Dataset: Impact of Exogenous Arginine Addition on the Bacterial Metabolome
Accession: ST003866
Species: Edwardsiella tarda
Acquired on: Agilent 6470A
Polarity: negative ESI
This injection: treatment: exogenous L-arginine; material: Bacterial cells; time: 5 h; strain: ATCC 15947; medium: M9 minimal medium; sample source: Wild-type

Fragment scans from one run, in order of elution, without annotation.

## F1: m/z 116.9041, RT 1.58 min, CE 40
#mass/charge;Relative
99.9246;100
100.9249;8
116.9020;7

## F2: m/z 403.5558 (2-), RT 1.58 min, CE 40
#mass/charge;Relative
56.9468;11
65.4933;12
66.1940;13
78.9577;100
91.0528;13
99.9245;14
113.0935;13
134.0459;26
142.0041;14
152.9945;19
157.1617;12
220.0316;71
267.2329;79
412.5392;12
672.4330;14
715.8959;13

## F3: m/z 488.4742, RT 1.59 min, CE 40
#mass/charge;Relative
69.9985;59
73.9878;64
78.9578;80
102.9480;67
134.0459;100
144.8910;72
435.4624;90

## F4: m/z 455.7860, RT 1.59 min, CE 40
#mass/charge;Relative
56.8709;14
64.6721;14
67.1881;16
82.0686;16
91.2369;15
158.1182;16
187.2309;18
218.4400;100
218.4665;48
303.4586;20

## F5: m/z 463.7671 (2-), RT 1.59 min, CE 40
#mass/charge;Relative
69.6322;21
78.9578;25
81.6643;24
118.2066;28
221.1888;45
221.2152;96
267.2338;100
283.8005;42
367.6731;28
598.4172;28

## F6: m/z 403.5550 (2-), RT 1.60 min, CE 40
#mass/charge;Relative
57.1514;12
61.3146;13
77.6573;15
78.9580;100
99.9241;24
114.9121;14
119.1637;13
134.0460;32
148.3457;16
158.9233;12
190.9250;12
198.3350;14
199.8501;13
218.1981;68
218.2249;62
235.7062;13
267.2327;71
293.5488;13
326.2926;13
453.1535;14
572.7028;15
667.3126;13

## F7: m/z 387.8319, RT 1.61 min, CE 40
#mass/charge;Relative
57.2995;19
58.7065;20
64.1306;19
85.6506;20
99.9248;45
220.6686;100
255.8270;32
322.9664;20

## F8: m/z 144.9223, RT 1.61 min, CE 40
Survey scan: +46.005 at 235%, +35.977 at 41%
#mass/charge;Relative
99.9249;11
100.9324;9
103.9193;3
115.9194;100
116.9194;4
116.9276;5

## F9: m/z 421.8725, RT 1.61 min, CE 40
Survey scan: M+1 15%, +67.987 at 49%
#mass/charge;Relative
102.9469;33
103.9192;28
112.1025;22
146.9373;28
219.1297;66
219.1567;100
243.7240;21
253.2164;33
275.7331;25
307.8553;44

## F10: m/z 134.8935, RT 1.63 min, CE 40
#mass/charge;Relative
75.0075;1
99.9245;4
134.8935;100

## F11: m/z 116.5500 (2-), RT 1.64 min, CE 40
#mass/charge;Relative
99.9246;100
218.4447;8

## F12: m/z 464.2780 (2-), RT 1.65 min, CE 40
#mass/charge;Relative
78.7464;14
94.9494;14
100.8512;14
161.3240;20
186.5574;15
219.8658;70
219.8916;31
267.2325;100
267.5977;18
283.8008;40
309.7349;15
464.2766;48
899.1149;17

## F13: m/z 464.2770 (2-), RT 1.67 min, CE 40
#mass/charge;Relative
69.5335;13
78.9579;20
99.9248;16
103.3501;16
116.6172;15
175.9871;15
218.4286;31
218.6432;15
224.7974;28
267.2327;100
278.6906;17
283.8017;40
464.2810;48
739.3192;16

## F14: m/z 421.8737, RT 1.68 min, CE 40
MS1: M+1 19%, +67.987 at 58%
#mass/charge;Relative
102.9472;15
103.9190;11
183.9123;13
204.7930;12
209.2206;12
218.0851;14
219.2522;100
249.1343;12
253.2153;12
307.8549;24

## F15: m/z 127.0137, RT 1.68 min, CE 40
#mass/charge;Relative
86.0236;15
127.0137;100

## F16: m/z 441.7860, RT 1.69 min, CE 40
#mass/charge;Relative
60.1319;54
60.1356;57
84.4864;60
89.6588;55
99.1961;58
218.5961;100
218.6116;83
218.6557;72
221.3839;61

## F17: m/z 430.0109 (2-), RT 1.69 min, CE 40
#mass/charge;Relative
78.9578;100
82.6381;6
98.9619;5
103.4475;5
158.5821;5
201.1259;6
219.3876;17
219.4147;20
303.2634;6

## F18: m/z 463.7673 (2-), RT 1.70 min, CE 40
#mass/charge;Relative
126.0422;37
144.5912;33
196.2914;36
218.4160;65
218.4629;55
218.5039;34
218.9150;34
224.7966;67
267.2315;82
283.8009;100
309.9265;33
386.9771;34
395.7759;39
652.7852;36
865.8295;35

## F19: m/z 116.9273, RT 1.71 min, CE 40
#mass/charge;Relative
99.9246;17
100.9247;1
116.9276;100

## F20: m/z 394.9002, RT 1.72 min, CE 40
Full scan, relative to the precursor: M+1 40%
#mass/charge;Relative
99.9241;60
102.9476;97
146.9378;81
219.0141;85
219.0543;100
224.8008;96
227.2004;81
250.7333;63
266.1581;51
296.3387;52

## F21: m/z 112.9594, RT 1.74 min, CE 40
#mass/charge;Relative
68.9948;100

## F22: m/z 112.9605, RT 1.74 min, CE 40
#mass/charge;Relative
68.9948;100

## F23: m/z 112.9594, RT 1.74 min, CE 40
#mass/charge;Relative
68.9948;100

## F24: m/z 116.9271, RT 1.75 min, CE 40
#mass/charge;Relative
99.9246;17
100.9247;1
116.9276;100

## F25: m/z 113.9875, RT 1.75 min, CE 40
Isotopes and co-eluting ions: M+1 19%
#mass/charge;Relative
68.9946;100
69.9979;71
97.9301;4
113.9877;10

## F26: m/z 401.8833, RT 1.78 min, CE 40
#mass/charge;Relative
68.9948;12
97.9501;8
112.9842;22
154.9324;9
194.9128;28
199.1633;8
218.0265;100
288.9005;23
401.8860;13

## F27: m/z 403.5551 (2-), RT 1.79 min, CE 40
#mass/charge;Relative
68.9945;26
77.1707;14
78.9579;91
89.3414;14
99.9247;16
112.9846;25
126.6704;15
134.0453;37
153.9233;15
158.2419;14
158.9225;19
162.5913;16
168.1350;14
184.3873;15
219.8801;100
241.4309;15
243.8790;19
267.2331;60
290.9005;19
358.5950;17
403.5517;17
711.9202;19

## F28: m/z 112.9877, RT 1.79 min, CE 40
#mass/charge;Relative
68.9948;100
112.9843;7

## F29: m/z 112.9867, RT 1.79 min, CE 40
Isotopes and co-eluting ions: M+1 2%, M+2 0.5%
#mass/charge;Relative
68.9948;100
112.9843;6

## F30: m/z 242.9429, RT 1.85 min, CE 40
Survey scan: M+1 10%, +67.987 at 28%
#mass/charge;Relative
68.9945;46
112.9842;81
113.9883;10
118.9653;14
122.8930;13
146.9600;75
148.8654;7
148.9557;14
174.9553;100
213.9120;8

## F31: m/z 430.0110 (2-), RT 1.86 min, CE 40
#mass/charge;Relative
71.2935;9
78.9579;100
112.9843;19
218.6498;8
218.6987;16
218.7369;15
222.8870;19
224.7895;11
224.8116;17
228.4104;7
241.8856;27
259.0291;9
316.8752;10
335.8727;23
387.8032;8

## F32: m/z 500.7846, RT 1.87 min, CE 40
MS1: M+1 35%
#mass/charge;Relative
102.9476;77
110.0793;95
141.0242;64
174.8780;84
228.7782;71
352.8561;100
383.0762;81
452.3082;75

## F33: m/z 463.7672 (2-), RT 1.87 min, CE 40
#mass/charge;Relative
69.9498;28
85.4451;25
85.4534;25
90.2688;28
115.4314;29
125.4487;32
221.5910;100
267.2342;94
283.8009;61
466.1315;30

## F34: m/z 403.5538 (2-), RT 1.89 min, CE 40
#mass/charge;Relative
63.1273;13
78.9578;100
79.3311;13
81.8128;16
93.6801;13
96.4685;15
99.9244;17
134.0465;44
137.0899;13
155.8453;15
192.4160;14
205.8601;15
220.2735;85
224.8802;14
262.8876;13
267.2336;72
310.4426;14
321.2882;15
493.8929;18
511.2587;18
775.6539;16

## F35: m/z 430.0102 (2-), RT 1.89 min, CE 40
#mass/charge;Relative
63.5617;8
77.3327;7
78.9578;100
108.8608;7
122.7446;8
133.8705;7
136.4254;8
162.6817;7
191.6617;8
221.0835;12
221.1097;29
241.8863;8
275.4228;7
326.9588;7
335.8722;12
383.4130;8

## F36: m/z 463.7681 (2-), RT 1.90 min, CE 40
#mass/charge;Relative
68.9270;26
152.7760;28
213.0365;29
219.7145;75
219.7410;100
267.2354;85
283.8044;34
393.9996;28
428.8595;28
639.1982;27
639.3533;26
646.4055;29
787.2229;31

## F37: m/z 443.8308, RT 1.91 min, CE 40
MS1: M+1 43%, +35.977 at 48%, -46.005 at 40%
#mass/charge;Relative
217.8590;25
219.1349;100
219.1623;89
219.9748;24
274.0298;26
307.8574;27

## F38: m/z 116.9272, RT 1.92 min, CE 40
#mass/charge;Relative
99.9246;17
100.9248;1
116.9276;100

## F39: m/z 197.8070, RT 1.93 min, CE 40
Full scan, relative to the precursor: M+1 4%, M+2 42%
#mass/charge;Relative
61.9870;4
103.9189;22
103.9753;3
112.9844;4
122.8929;11
123.9009;4
141.9113;5
142.9453;3
160.8410;37
162.8381;100
169.9068;4
197.8073;79

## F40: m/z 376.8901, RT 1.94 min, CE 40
#mass/charge;Relative
99.9240;100
121.9280;33
149.0540;34
169.9804;37
173.1129;34
202.9275;64
227.1155;40
354.2934;38
354.3430;40

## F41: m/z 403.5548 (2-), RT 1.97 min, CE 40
#mass/charge;Relative
60.9766;17
78.9579;100
134.0457;21
136.7561;15
183.0542;16
219.6858;32
219.7116;75
250.0902;17
267.2336;63

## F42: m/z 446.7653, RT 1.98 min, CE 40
#mass/charge;Relative
61.0086;72
99.9241;100
197.1595;74
292.7827;75
336.3714;88

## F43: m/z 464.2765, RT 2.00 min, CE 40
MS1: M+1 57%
#mass/charge;Relative
99.9245;18
224.7951;24
243.8532;21
267.2328;100
283.8003;31
464.2755;48

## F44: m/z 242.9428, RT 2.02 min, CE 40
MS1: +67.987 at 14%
#mass/charge;Relative
56.9317;6
68.9944;20
112.9844;34
118.9650;17
122.8931;10
137.0973;6
146.9600;79
158.8512;6
174.9552;100

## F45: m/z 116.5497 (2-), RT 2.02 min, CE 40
#mass/charge;Relative
99.9245;100
220.4480;4

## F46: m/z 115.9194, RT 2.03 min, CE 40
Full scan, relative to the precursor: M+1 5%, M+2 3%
#mass/charge;Relative
99.9247;100
115.9196;67

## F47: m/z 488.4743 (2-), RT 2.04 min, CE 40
#mass/charge;Relative
70.9010;39
137.4561;40
146.9380;45
153.4658;43
223.6795;48
223.7011;100
303.4408;41
352.8563;46
375.7275;54
378.4105;43
475.6141;53
540.7606;50
544.2230;48

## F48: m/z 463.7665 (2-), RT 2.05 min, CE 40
#mass/charge;Relative
70.4390;37
71.0167;31
74.5381;30
122.9652;29
123.8345;37
218.7960;36
222.9139;100
267.2338;83
283.8011;47
301.9774;36
309.0682;29
522.6222;33

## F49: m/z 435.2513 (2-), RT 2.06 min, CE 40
#mass/charge;Relative
61.2364;34
162.4478;32
178.6955;33
218.6687;75
218.7122;37
224.8024;48
267.2344;100
617.6006;38

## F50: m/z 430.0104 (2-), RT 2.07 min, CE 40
#mass/charge;Relative
60.1814;6
78.9577;100
113.4168;5
127.1057;6
140.5224;6
173.0785;6
174.1687;6
219.0784;46
270.2886;6
356.1609;7
388.0809;6
610.9509;6

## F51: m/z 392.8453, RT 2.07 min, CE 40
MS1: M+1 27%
#mass/charge;Relative
55.3138;17
57.7374;15
111.7902;16
114.2043;16
146.8828;35
190.8735;24
208.5012;17
220.5488;100
247.6418;20
278.8536;67

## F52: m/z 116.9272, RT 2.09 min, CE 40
#mass/charge;Relative
99.9246;17
100.9247;1
116.9276;100

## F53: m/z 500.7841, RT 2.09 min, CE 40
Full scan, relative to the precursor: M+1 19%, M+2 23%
#mass/charge;Relative
54.0291;68
64.0125;70
102.9473;78
103.9201;67
138.1321;65
164.1064;78
192.8159;78
210.0252;67
352.8508;100

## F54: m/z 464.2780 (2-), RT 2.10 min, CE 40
#mass/charge;Relative
78.1755;20
78.9578;28
113.6308;20
133.1994;19
205.7715;28
222.0382;73
267.2337;100
283.8017;34
327.8049;22
381.2633;22
464.2788;37
550.4525;21
572.5830;26

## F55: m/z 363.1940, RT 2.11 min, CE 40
#mass/charge;Relative
99.9246;86
115.9194;22
116.9276;20
134.9265;11
202.9277;32
218.2532;100
227.2007;39
344.8642;19

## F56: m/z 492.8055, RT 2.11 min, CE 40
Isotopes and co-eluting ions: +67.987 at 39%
#mass/charge;Relative
183.9244;47
218.2367;100
224.7949;67
224.8163;62
263.2963;44
356.8282;73
364.0745;54
445.9829;58
448.7372;48
484.0087;50
486.2509;52

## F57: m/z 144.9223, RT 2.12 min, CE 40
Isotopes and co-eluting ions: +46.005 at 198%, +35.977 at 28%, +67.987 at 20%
#mass/charge;Relative
75.9727;3
99.9244;13
100.9328;9
101.0604;4
115.9194;100
116.9194;8
123.0206;3

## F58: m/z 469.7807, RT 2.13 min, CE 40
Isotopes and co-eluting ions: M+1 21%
#mass/charge;Relative
99.2660;22
179.6821;28
197.5019;23
219.6260;100
219.6532;71
447.8379;32

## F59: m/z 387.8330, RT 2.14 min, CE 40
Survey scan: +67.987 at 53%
#mass/charge;Relative
50.9296;67
63.0821;54
64.0362;65
99.9243;84
103.9910;60
153.0881;55
204.9187;62
219.1038;100
219.1448;90
224.7977;85
275.8552;71

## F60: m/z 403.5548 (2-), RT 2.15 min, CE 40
#mass/charge;Relative
57.7565;16
60.1109;13
78.9578;100
79.5683;14
99.9257;15
123.2100;14
134.0468;34
135.9636;13
202.6072;14
221.5587;61
241.9543;17
261.8924;20
267.2323;73
380.8303;15
566.4033;16
677.5342;15

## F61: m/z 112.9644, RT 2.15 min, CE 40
#mass/charge;Relative
68.9947;100

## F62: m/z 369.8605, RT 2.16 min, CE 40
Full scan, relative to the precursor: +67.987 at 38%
#mass/charge;Relative
54.7079;16
55.6676;17
56.3309;15
142.9225;15
180.1376;16
220.3576;100

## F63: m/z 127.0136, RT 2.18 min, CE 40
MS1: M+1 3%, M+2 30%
#mass/charge;Relative
71.0130;5
86.0235;13
99.0073;8
100.0390;12
127.0135;100
